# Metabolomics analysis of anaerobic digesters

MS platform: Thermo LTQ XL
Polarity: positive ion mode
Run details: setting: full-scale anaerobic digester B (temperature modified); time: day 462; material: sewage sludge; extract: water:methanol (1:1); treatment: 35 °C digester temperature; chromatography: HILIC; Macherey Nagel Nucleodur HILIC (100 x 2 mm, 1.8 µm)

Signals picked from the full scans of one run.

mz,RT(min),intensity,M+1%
263.092,10.66,1.8e4,-
104.743,10.66,1.3e4,-
64.001,10.67,3.6e4,-
186.982,10.69,3.6e4,-
186.921,10.69,3.6e4,-
187.007,10.69,3.3e4,-
187.011,10.69,2.5e4,-
186.977,10.69,2.3e4,-
269.126,10.69,2.1e4,-
375.251,10.69,1.7e4,-
162.951,10.70,6.1e4,-
187.001,10.70,6.0e4,-
268.978,10.70,3.8e4,-
64.022,10.70,2.1e4,-
298.025,10.70,1.9e4,-
120.519,10.70,1.3e4,-
679.015,10.72,8.7e4,-
761.019,10.72,3.9e4,-
451.016,10.72,1.9e4,-
173.787,10.72,1.6e4,-
308.103,10.72,1.5e4,-
352.005,10.73,2.1e5,16
187.000,10.73,1.7e5,-
121.974,10.73,1.9e4,-
134.019,10.73,1.8e4,-
82.026,10.75,9.2e4,-
271.002,10.75,7.9e4,-
331.077,10.75,1.5e4,-
269.012,10.76,3.5e4,-
268.979,10.77,4.2e4,-
406.073,10.77,2.8e4,-
268.935,10.77,2.5e4,-
65.012,10.77,2.4e4,-
269.062,10.77,2.2e4,-
350.990,10.77,2.0e4,-
146.018,10.79,3.6e5,-
104.961,10.79,8.1e4,-
326.957,10.79,4.5e4,-
269.009,10.79,4.0e4,-
61.310,10.79,2.5e4,-
66.149,10.79,2.2e4,-
268.871,10.79,2.1e4,-
165.113,10.79,1.6e4,-
187.004,10.80,5.2e4,-
268.984,10.80,4.5e4,-
187.006,10.80,3.8e4,-
269.015,10.80,2.9e4,-
81.987,10.80,1.8e4,-
597.010,10.82,2.0e5,17
309.099,10.82,1.5e5,-
244.954,10.82,1.1e5,-
128.953,10.82,5.5e4,-
187.032,10.82,3.7e4,-
268.992,10.83,1.1e5,-
434.008,10.83,9.2e4,-
82.945,10.83,3.9e4,-
187.009,10.83,2.4e4,-
448.978,10.85,5.2e4,-
164.029,10.86,1.5e4,-
292.959,10.88,4.8e4,-
246.951,10.88,4.3e4,-
508.990,10.88,2.7e4,-
495.087,10.88,2.5e4,-
330.061,10.88,2.4e4,-
186.991,10.89,2.0e5,-
269.006,10.89,9.1e4,-
106.996,10.89,6.3e4,-
187.069,10.89,3.3e4,-
435.009,10.89,2.7e4,-
530.981,10.89,2.3e4,-
239.100,10.89,1.7e4,-
186.989,10.91,7.9e4,-
104.999,10.91,5.1e4,-
490.963,10.91,2.1e4,-
104.972,10.91,1.8e4,-
136.940,10.91,1.6e4,-
186.976,10.92,2.7e4,-
186.980,10.92,2.4e4,-
186.972,10.92,1.7e4,-
187.011,10.92,1.6e4,-
226.988,10.93,5.4e4,-
156.042,10.93,2.2e4,-
59.060,10.95,2.7e5,-
105.001,10.96,3.7e4,-
105.995,10.98,3.7e5,-
246.923,10.98,1.3e5,-
328.927,10.98,1.0e5,-
410.930,10.98,5.3e4,-
64.014,10.98,4.9e4,-
164.920,10.99,2.3e5,-
574.935,10.99,2.5e4,-
492.932,11.01,2.8e4,-
180.894,11.01,2.2e4,-
142.938,11.02,2.8e5,-
105.008,11.02,4.2e4,-
164.948,11.02,1.7e4,-
268.980,11.02,1.7e4,-
194.612,11.02,1.4e4,-
287.117,11.04,7.0e4,-
105.023,11.04,6.3e4,-
122.964,11.04,4.9e4,-
104.977,11.04,4.8e4,-
121.974,11.04,1.8e4,-
269.006,11.05,5.2e4,-
615.184,11.05,2.5e4,-
325.069,11.05,2.2e4,-
226.988,11.07,6.5e4,-
268.992,11.07,6.2e4,-
408.960,11.07,3.6e4,-
330.060,11.07,2.1e4,-
344.900,11.07,2.0e4,-
166.016,11.08,3.8e4,-
268.097,11.08,3.1e4,-
447.077,11.08,2.1e4,-
62.060,11.08,1.7e4,-
258.131,11.09,4.8e4,-
597.172,11.09,2.6e4,-
123.091,11.09,1.6e4,-
106.996,11.11,3.3e4,-
595.197,11.11,2.4e4,-
158.996,11.11,1.2e4,-
59.060,11.12,4.1e5,-
268.993,11.12,4.4e4,-
74.096,11.12,2.6e4,-
311.095,11.12,1.5e4,-
448.980,11.14,4.6e4,-
374.963,11.14,4.0e4,-
426.988,11.14,3.2e4,-
391.103,11.14,2.3e4,-
658.091,11.14,2.1e4,-
378.644,11.14,9.7e3,-
114.091,11.14,9.0e3,-
594.203,11.15,3.2e4,-
62.981,11.15,3.1e4,-
80.948,11.17,1.5e5,-
344.984,11.17,1.1e5,10
450.648,11.17,5.1e4,47
106.971,11.17,3.4e4,-
308.087,11.17,2.7e4,-
597.172,11.17,2.2e4,-
187.008,11.17,1.9e4,-
288.119,11.17,1.7e4,-
310.101,11.17,1.5e4,-
452.635,11.23,4.0e4,-
104.977,11.23,1.6e4,-
118.086,11.24,1.3e4,-
412.081,11.25,2.3e5,12
64.001,11.25,2.5e4,-
576.086,11.27,3.8e4,-
453.082,11.27,2.4e4,-
93.808,11.27,1.8e4,-
96.921,11.27,1.7e4,-
308.081,11.27,1.4e4,-
201.026,11.27,1.1e4,-
309.099,11.28,2.1e5,-
262.981,11.28,1.2e5,-
186.991,11.28,5.2e4,-
375.250,11.28,1.9e4,-
610.178,11.28,1.6e4,-
241.102,11.28,1.6e4,-
107.966,11.28,1.4e4,-
104.107,11.30,3.8e5,-
451.648,11.30,3.1e4,-
463.626,11.30,2.9e4,62
508.990,11.30,2.0e4,-
286.121,11.30,1.9e4,-
484.124,11.30,1.8e4,-
194.615,11.30,1.3e4,-
494.083,11.31,1.1e5,-
308.103,11.31,3.1e4,-
366.054,11.31,2.7e4,-
453.135,11.31,2.5e4,57
326.957,11.31,2.5e4,-
530.981,11.31,2.0e4,-
360.958,11.31,1.8e4,-
310.092,11.33,1.4e5,-
268.098,11.33,3.9e4,-
392.095,11.33,2.2e4,-
434.008,11.34,2.3e4,-
80.948,11.36,1.2e5,-
450.649,11.36,5.8e4,43
414.077,11.36,2.6e4,-
161.092,11.36,1.4e4,-
390.099,11.37,2.1e5,-
366.975,11.37,1.2e5,-
419.277,11.37,2.7e4,-
277.061,11.37,2.5e4,-
269.006,11.37,2.3e4,-
330.064,11.37,2.1e4,-
580.255,11.37,1.9e4,-
539.254,11.37,1.8e4,-
471.613,11.37,1.6e4,-
106.086,11.37,1.5e4,-
495.087,11.37,1.4e4,-
88.075,11.39,5.6e4,-
81.987,11.39,3.5e4,-
173.787,11.39,2.6e4,-
342.930,11.39,1.6e4,-
120.101,11.39,1.1e4,-
122.964,11.40,4.8e4,-
448.980,11.40,3.2e4,-
483.622,11.40,2.9e4,-
310.099,11.40,2.7e4,-
286.970,11.40,2.7e4,-
121.969,11.40,2.2e4,-
325.073,11.41,6.1e4,-
308.089,11.41,3.2e4,-
74.096,11.41,2.9e4,-
308.934,11.41,2.0e4,-
82.945,11.43,3.2e4,-
104.108,11.43,3.1e4,-
105.007,11.43,2.7e4,-
366.055,11.43,2.5e4,-
246.924,11.43,2.1e4,-
451.647,11.43,1.6e4,-
81.988,11.44,3.3e4,-
285.975,11.44,2.8e4,-
311.095,11.44,1.7e4,-
64.022,11.44,1.6e4,-
325.072,11.46,7.0e4,-
326.065,11.46,5.5e4,-
371.079,11.46,2.3e4,-
595.197,11.46,1.9e4,-
392.096,11.46,1.8e4,-
382.949,11.46,1.4e4,-
326.068,11.47,5.6e4,-
180.894,11.47,1.5e4,-
444.130,11.47,1.5e4,-
551.355,11.47,1.2e4,-
611.354,11.49,1.9e4,-
451.615,11.49,1.6e4,-
289.113,11.49,1.6e4,-
153.063,11.49,9.3e3,-
453.136,11.50,1.5e4,-
120.963,11.52,2.3e4,-
341.024,11.52,1.1e4,-
594.204,11.53,2.9e4,-
364.091,11.53,1.6e4,-
287.117,11.56,1.9e5,-
82.026,11.56,4.2e4,-
428.054,11.56,3.1e4,-
286.105,11.56,2.5e4,-
104.105,11.56,2.5e4,-
158.996,11.56,2.2e4,-
78.955,11.56,1.7e4,-
331.075,11.56,1.3e4,-
284.972,11.58,3.9e5,-
96.921,11.58,6.0e4,-
308.088,11.58,3.4e4,-
286.970,11.58,3.3e4,-
104.988,11.58,3.0e4,-
122.945,11.58,2.0e4,-
279.159,11.58,1.5e4,-
186.976,11.58,1.3e4,-
342.931,11.58,1.3e4,-
180.987,11.59,5.2e4,-
204.967,11.59,3.3e4,-
226.988,11.59,3.2e4,-
114.091,11.59,1.6e4,-
201.026,11.59,1.0e4,-
82.026,11.60,4.3e4,-
203.972,11.60,2.5e4,-
459.138,11.60,1.1e4,-
594.204,11.62,2.9e4,-
219.017,11.62,2.9e4,-
204.141,11.62,1.8e4,-
106.996,11.62,1.5e4,-
260.927,11.63,3.0e4,-
130.159,11.63,2.9e4,-
382.949,11.63,2.3e4,-
64.018,11.63,2.2e4,-
386.073,11.63,1.6e4,-
308.933,11.63,1.3e4,-
186.987,11.63,1.3e4,-
346.051,11.65,8.3e4,-
106.971,11.65,2.0e4,-
451.617,11.65,1.6e4,-
180.894,11.65,9.0e3,-
288.118,11.66,2.6e4,-
101.071,11.66,1.9e4,-
611.354,11.68,1.8e4,-
148.060,11.69,4.8e4,-
98.918,11.69,1.4e4,-
122.964,11.71,7.2e4,-
144.927,11.71,2.3e4,-
186.991,11.71,1.9e4,-
299.044,11.71,1.3e4,-
327.067,11.71,8.6e3,-
240.109,11.71,7.9e3,-
286.107,11.72,3.2e4,-
216.063,11.72,2.6e4,-
262.925,11.72,1.6e4,-
176.102,11.72,1.5e4,-
324.061,11.72,9.5e3,-
104.990,11.74,8.9e4,-
180.987,11.74,5.4e4,-
308.089,11.74,3.2e4,-
165.113,11.74,3.0e4,-
435.250,11.74,1.3e4,-
392.095,11.74,9.6e3,-
324.063,11.75,1.9e4,-
426.989,11.75,1.6e4,-
158.912,11.75,1.5e4,-
146.093,11.75,9.8e3,-
302.944,11.75,9.8e3,-
80.948,11.78,6.2e4,-
242.962,11.78,2.1e4,-
325.073,11.80,7.8e4,-
300.946,11.80,6.6e4,-
406.072,11.80,5.2e4,-
360.958,11.80,3.4e4,-
156.042,11.80,2.5e4,-
368.052,11.80,1.2e4,-
173.788,11.80,7.9e3,-
218.943,11.81,1.2e5,-
178.924,11.81,1.2e4,-
391.224,11.81,1.0e4,-
186.991,11.82,1.3e4,-
220.941,11.85,1.7e4,-
442.961,11.85,1.0e4,-
120.965,11.87,4.9e4,-
286.120,11.87,3.4e4,-
239.043,11.87,3.0e4,-
382.028,11.87,1.5e4,-
76.503,11.87,9.2e3,-
325.072,11.88,6.3e4,-
325.050,11.88,2.2e4,-
341.024,11.88,1.1e4,-
217.061,11.90,1.1e5,-
104.990,11.90,5.0e4,-
212.106,11.90,3.0e4,-
316.920,11.91,1.2e4,-
195.079,11.93,2.8e5,6
122.945,11.93,1.3e4,-
120.969,11.93,1.3e4,-
194.620,11.93,1.0e4,-
268.095,11.96,2.1e4,-
283.069,11.96,1.0e4,-
81.988,11.97,6.8e4,-
230.079,11.97,1.3e4,-
255.017,11.99,1.8e4,-
286.097,12.00,1.4e4,-
286.130,12.00,1.2e4,-
65.012,12.00,9.9e3,-
308.112,12.00,8.5e3,-
502.373,12.00,8.3e3,-
105.995,12.02,3.9e4,-
233.035,12.02,3.9e4,-
268.103,12.02,3.2e4,-
594.204,12.02,2.5e4,-
247.129,12.02,1.3e4,-
106.971,12.02,1.2e4,-
362.025,12.02,1.2e4,-
104.998,12.02,9.5e3,-
391.284,12.02,9.4e3,-
294.929,12.02,8.9e3,-
76.075,12.03,3.0e4,-
325.073,12.05,9.9e4,-
112.895,12.05,2.7e4,-
310.099,12.06,2.1e4,-
331.080,12.06,1.4e4,-
178.924,12.06,1.3e4,-
78.955,12.09,2.0e4,-
82.945,12.11,1.4e4,-
158.912,12.11,1.1e4,-
449.216,12.11,1.1e4,-
114.893,12.11,9.0e3,-
382.028,12.12,2.4e4,-
288.117,12.12,2.4e4,-
386.073,12.12,1.4e4,-
426.987,12.12,1.2e4,-
324.061,12.13,1.8e4,-
201.026,12.13,1.7e4,-
122.945,12.13,1.2e4,-
202.969,12.15,3.0e5,-
286.106,12.15,3.9e4,-
265.111,12.15,3.1e4,-
308.088,12.15,2.9e4,-
123.940,12.15,8.6e3,-
120.964,12.16,2.8e4,-
286.099,12.16,1.7e4,-
306.263,12.16,9.5e3,-
568.332,12.16,8.4e3,-
122.964,12.18,5.3e4,-
286.120,12.18,4.0e4,-
308.103,12.18,2.4e4,-
164.112,12.18,2.2e4,-
164.106,12.18,1.8e4,-
214.084,12.18,1.7e4,-
59.061,12.18,1.2e4,-
124.095,12.18,1.0e4,-
192.141,12.19,8.3e4,-
610.178,12.19,1.9e4,-
331.081,12.19,1.9e4,-
375.250,12.19,1.4e4,-
593.702,12.19,1.3e4,-
276.901,12.19,1.0e4,-
194.627,12.19,9.8e3,-
153.063,12.19,9.6e3,-
594.205,12.21,4.4e4,-
